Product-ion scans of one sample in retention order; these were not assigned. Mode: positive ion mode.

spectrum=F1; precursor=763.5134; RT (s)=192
    (309.212,15.5)
    (383.249,8.5)
    (401.259,7.8)
    (419.224,7.0)
    (419.349,1.5)
    (475.275,2.4)
    (616.174,6.5)
    (616.193,1.5)
    (629.432,2.2)
    (630.444,3.0)
    (635.495,9.5)
    (653.492,5.2)
    (653.515,8.2)
    (667.515,5.4)
    (690.461,7.4)
    (703.447,3.5)
    (703.508,2.4)
    (705.453,4.1)
    (705.486,1.6)
    (727.539,22.4)
    (763.514,100.0)

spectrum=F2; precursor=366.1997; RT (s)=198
    (84.081,4.2)
    (88.113,42.0)
    (181.066,5.7)
    (201.046,9.9)
    (279.092,100.0)
    (331.272,7.7)
    (349.288,5.2)
    (366.195,37.9)

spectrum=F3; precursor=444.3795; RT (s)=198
    (59.062,33.4)
    (88.109,5.4)
    (102.133,1.7)
    (121.062,3.3)
    (157.906,3.5)
    (165.092,2.1)
    (185.110,2.3)
    (217.959,1.6)
    (310.220,2.9)
    (315.178,10.3)
    (323.229,7.0)
    (324.220,22.2)
    (384.239,4.3)
    (427.299,18.7)
    (427.408,5.7)
    (444.376,100.0)

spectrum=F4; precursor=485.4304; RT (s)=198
    (59.062,3.2)
    (83.085,6.7)
    (88.109,3.0)
    (88.117,3.0)
    (100.114,51.4)
    (172.982,4.1)
    (323.228,5.7)
    (365.235,8.0)
    (425.304,8.7)
    (485.430,100.0)

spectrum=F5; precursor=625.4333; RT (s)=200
    (59.063,1.1)
    (88.120,1.2)
    (184.069,0.7)
    (197.130,1.0)
    (235.126,0.8)
    (279.112,0.9)
    (453.093,1.5)
    (509.172,1.1)
    (509.193,3.0)
    (521.197,1.9)
    (521.215,1.4)
    (565.178,2.6)
    (565.202,4.7)
    (565.245,15.4)
    (581.232,3.9)
    (607.159,1.8)
    (607.195,1.3)
    (625.427,100.0)

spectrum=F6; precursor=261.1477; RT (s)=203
    (54.989,11.3)
    (88.114,8.8)
    (95.087,4.6)
    (96.954,6.9)
    (98.978,100.0)
    (99.979,23.5)
    (140.005,5.6)
    (140.967,12.5)
    (141.008,8.4)
    (141.040,22.3)
    (158.997,31.1)
    (159.031,43.4)
    (160.032,30.6)
    (200.019,5.0)
    (201.029,16.7)
    (201.065,5.0)
    (201.091,20.0)

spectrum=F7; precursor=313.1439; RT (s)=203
    (88.112,6.7)
    (91.056,94.2)
    (121.030,7.1)
    (149.022,100.0)
    (205.084,46.2)
    (239.074,11.0)
    (296.145,4.5)
    (313.145,50.4)

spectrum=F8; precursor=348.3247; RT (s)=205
    (69.076,2.2)
    (86.097,2.4)
    (88.116,5.4)
    (98.985,16.1)
    (102.130,4.0)
    (112.075,4.7)
    (113.059,11.4)
    (113.069,3.6)
    (123.076,1.7)
    (129.052,1.8)
    (154.122,2.5)
    (174.991,7.3)
    (176.989,13.2)
    (222.093,2.3)
    (252.997,7.9)
    (254.995,5.0)
    (265.132,2.6)
    (290.308,2.7)
    (313.244,1.9)
    (313.268,10.2)
    (331.001,35.7)
    (331.255,3.8)
    (331.283,1.9)
    (348.324,100.0)

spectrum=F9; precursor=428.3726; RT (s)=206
    (88.113,100.0)
    (102.127,9.5)
    (383.325,4.2)
    (428.376,37.5)

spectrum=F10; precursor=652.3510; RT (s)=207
    (88.112,21.5)
    (261.121,1.9)
    (262.116,1.4)
    (262.158,1.3)
    (262.268,1.3)
    (367.259,1.5)
    (592.143,1.4)
    (592.265,1.0)
    (652.348,100.0)

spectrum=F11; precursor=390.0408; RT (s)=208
    (88.114,86.3)
    (100.113,63.7)
    (111.044,11.2)
    (128.953,12.1)
    (180.984,14.3)
    (239.064,27.4)
    (242.183,66.1)
    (271.932,70.0)
    (289.129,36.1)
    (329.721,57.8)
    (355.283,100.0)
    (355.300,60.0)
    (355.313,80.0)
    (373.251,20.5)
    (373.313,61.5)
    (373.336,41.0)

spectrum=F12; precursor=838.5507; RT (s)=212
    (184.072,10.8)
    (820.544,14.7)
    (838.549,100.0)

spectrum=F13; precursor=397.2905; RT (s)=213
    (88.113,35.9)
    (100.113,3.8)
    (102.127,3.1)
    (119.084,5.5)
    (155.031,6.1)
    (173.042,12.6)
    (200.970,2.6)
    (277.002,1.7)
    (285.159,4.1)
    (285.174,5.7)
    (296.203,1.7)
    (323.217,1.5)
    (323.231,5.7)
    (337.005,1.5)
    (337.102,3.4)
    (337.241,8.0)
    (379.308,2.0)
    (397.291,100.0)

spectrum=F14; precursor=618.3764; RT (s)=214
    (88.113,23.4)
    (531.266,1.7)
    (555.258,1.1)
    (558.156,2.2)
    (558.234,1.0)
    (559.166,4.2)
    (601.396,1.8)
    (618.376,100.0)

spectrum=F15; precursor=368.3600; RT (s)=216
    (59.063,100.0)
    (84.082,7.0)
    (88.113,30.5)
    (102.131,5.3)
    (159.125,4.1)
    (213.162,4.8)
    (225.152,4.9)
    (281.096,15.8)
    (281.155,8.3)
    (281.194,9.6)
    (310.303,12.1)
    (333.283,4.5)
    (351.236,32.9)
    (351.289,4.6)
    (351.327,7.2)
    (368.363,61.0)

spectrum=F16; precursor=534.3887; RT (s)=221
    (88.114,20.6)
    (102.092,3.1)
    (142.129,3.6)
    (143.117,14.7)
    (144.113,13.5)
    (148.026,1.2)
    (228.997,3.1)
    (362.146,5.8)
    (363.105,2.9)
    (411.117,4.1)
    (413.266,8.3)
    (418.156,14.6)
    (419.154,27.7)
    (419.179,18.2)
    (427.104,4.2)
    (439.119,12.8)
    (439.138,4.3)
    (474.293,15.5)
    (490.257,2.3)
    (534.390,100.0)

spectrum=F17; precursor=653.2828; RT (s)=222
    (413.267,5.2)
    (468.145,4.1)
    (523.205,4.7)
    (524.200,5.9)
    (541.149,9.6)
    (579.257,5.0)
    (580.270,11.1)
    (597.215,25.0)
    (635.324,3.0)
    (636.326,56.0)
    (653.280,100.0)

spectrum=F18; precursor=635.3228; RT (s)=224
    (163.110,1.9)
    (215.140,0.9)
    (219.173,4.1)
    (223.050,1.0)
    (271.208,2.7)
    (279.113,2.0)
    (361.093,2.5)
    (413.269,0.8)
    (417.154,0.8)
    (467.132,6.6)
    (519.097,0.9)
    (523.200,12.8)
    (579.260,18.3)
    (594.133,0.9)
    (635.322,100.0)

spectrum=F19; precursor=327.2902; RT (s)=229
    (59.064,5.5)
    (88.114,19.4)
    (98.984,100.0)
    (152.063,19.1)
    (153.069,8.0)
    (168.059,6.4)
    (174.993,73.7)
    (215.023,21.5)
    (233.042,13.6)
    (240.171,8.2)
    (250.201,5.2)
    (250.999,61.0)
    (251.046,19.5)
    (271.271,4.4)
    (309.210,4.9)
    (310.174,10.0)
    (310.311,9.3)
    (327.292,81.9)

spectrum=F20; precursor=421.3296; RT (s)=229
    (59.063,1.5)
    (119.086,0.9)
    (149.024,1.6)
    (154.933,2.5)
    (198.959,1.8)
    (240.950,1.1)
    (256.943,0.8)
    (256.964,2.2)
    (257.000,11.1)
    (269.976,1.1)
    (274.998,0.9)
    (275.009,0.6)
    (283.955,0.9)
    (295.999,0.6)
    (300.953,0.9)
    (300.991,9.2)
    (314.003,2.8)
    (316.958,0.5)
    (323.334,3.2)
    (326.046,1.9)
    (338.978,1.9)
    (344.050,1.0)
    (361.052,3.7)
    (379.362,3.4)
    (386.348,1.0)
    (421.329,100.0)

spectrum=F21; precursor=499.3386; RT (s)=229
    (259.091,4.9)
    (327.289,12.7)
    (328.292,50.8)
    (373.975,4.1)
    (396.383,2.1)
    (414.268,4.2)
    (439.281,2.6)
    (439.316,2.2)
    (482.327,20.7)
    (499.340,100.0)

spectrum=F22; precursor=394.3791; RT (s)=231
    (57.072,5.3)
    (59.062,84.0)
    (71.087,11.2)
    (84.082,9.7)
    (88.109,7.5)
    (100.114,8.6)
    (102.126,4.5)
    (114.137,4.7)
    (133.087,11.2)
    (135.079,4.1)
    (149.023,75.2)
    (150.026,96.5)
    (151.028,100.0)
    (152.033,46.9)
    (167.036,15.5)
    (169.036,17.6)
    (170.038,4.6)
    (195.122,17.8)
    (227.076,4.0)
    (264.157,10.1)
    (281.158,7.2)
    (282.165,10.4)
    (294.151,6.1)
    (334.315,8.1)
    (349.328,5.0)
    (352.230,5.0)
    (377.326,20.4)
    (377.341,5.2)
    (394.378,97.7)

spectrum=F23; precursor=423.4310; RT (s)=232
    (88.113,100.0)
    (280.135,6.0)
    (324.328,19.0)
    (340.164,5.0)
    (405.342,7.3)
    (406.352,7.3)
    (423.428,54.6)

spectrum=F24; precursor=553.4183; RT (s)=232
    (59.062,78.4)
    (88.114,16.1)
    (163.122,7.3)
    (184.078,10.3)
    (208.969,8.2)
    (209.114,8.2)
    (251.131,6.0)
    (413.280,7.7)
    (433.125,7.9)
    (493.183,4.2)
    (493.244,95.8)
    (493.285,35.2)
    (493.351,100.0)
    (493.374,4.2)
    (493.453,12.7)
    (517.461,39.0)
    (518.473,34.6)
    (535.227,13.2)
    (535.390,13.2)
    (535.448,17.6)
    (535.475,4.4)
    (536.468,13.2)

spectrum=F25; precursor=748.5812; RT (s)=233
    (184.074,6.8)
    (341.086,7.1)
    (358.304,11.5)
    (413.263,100.0)
    (507.198,6.4)
    (619.327,6.4)

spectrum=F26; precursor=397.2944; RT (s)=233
    (57.074,0.8)
    (59.064,3.5)
    (88.114,7.5)
    (137.156,2.4)
    (155.031,15.4)
    (173.042,15.9)
    (183.111,0.7)
    (256.965,4.9)
    (276.950,3.4)
    (285.169,8.5)
    (296.192,0.9)
    (336.968,3.7)
    (379.294,3.0)
    (380.228,4.9)
    (397.289,100.0)

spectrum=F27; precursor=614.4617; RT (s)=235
    (100.114,1.3)
    (133.066,2.3)
    (177.091,20.7)
    (224.141,1.6)
    (281.008,1.4)
    (413.261,2.8)
    (414.280,1.5)
    (415.235,7.3)
    (429.231,1.3)
    (453.347,1.0)
    (489.051,1.9)
    (555.173,0.9)
    (563.341,0.9)
    (597.430,3.9)
    (614.461,100.0)

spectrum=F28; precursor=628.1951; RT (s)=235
    (207.031,6.0)
    (223.063,24.2)
    (267.001,20.8)
    (281.051,19.3)
    (297.081,7.8)
    (341.017,19.2)
    (355.069,98.4)
    (371.101,100.0)
    (429.086,15.9)
    (445.119,32.4)
    (593.150,9.3)
    (611.160,8.3)
    (628.193,83.3)

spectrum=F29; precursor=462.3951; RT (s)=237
    (83.088,2.0)
    (137.058,3.7)
    (151.072,5.5)
    (165.090,13.7)
    (166.086,5.7)
    (167.070,8.9)
    (189.112,2.3)
    (203.107,3.4)
    (205.122,2.7)
    (231.141,1.9)
    (341.010,7.2)
    (341.026,2.6)
    (399.357,2.5)
    (403.354,45.4)
    (417.368,4.5)
    (418.333,28.3)
    (421.310,3.6)
    (427.355,21.4)
    (429.075,2.2)
    (429.086,3.5)
    (444.378,45.8)
    (445.119,10.8)
    (445.276,4.0)
    (445.363,37.6)
    (462.392,100.0)

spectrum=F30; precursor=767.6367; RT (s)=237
    (117.091,4.3)
    (175.132,7.2)
    (233.174,5.8)
    (483.351,100.0)
    (750.600,35.7)
    (767.630,62.2)

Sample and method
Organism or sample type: Rattus norvegicus
Study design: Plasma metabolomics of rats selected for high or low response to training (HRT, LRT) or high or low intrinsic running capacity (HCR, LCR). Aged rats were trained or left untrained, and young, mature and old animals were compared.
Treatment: 8 weeks exercise training
Strain: low responder to training (LRT)
Material: plasma
Method: RP LC-QTOF
Time: 106 week of age
Sex: Female
Data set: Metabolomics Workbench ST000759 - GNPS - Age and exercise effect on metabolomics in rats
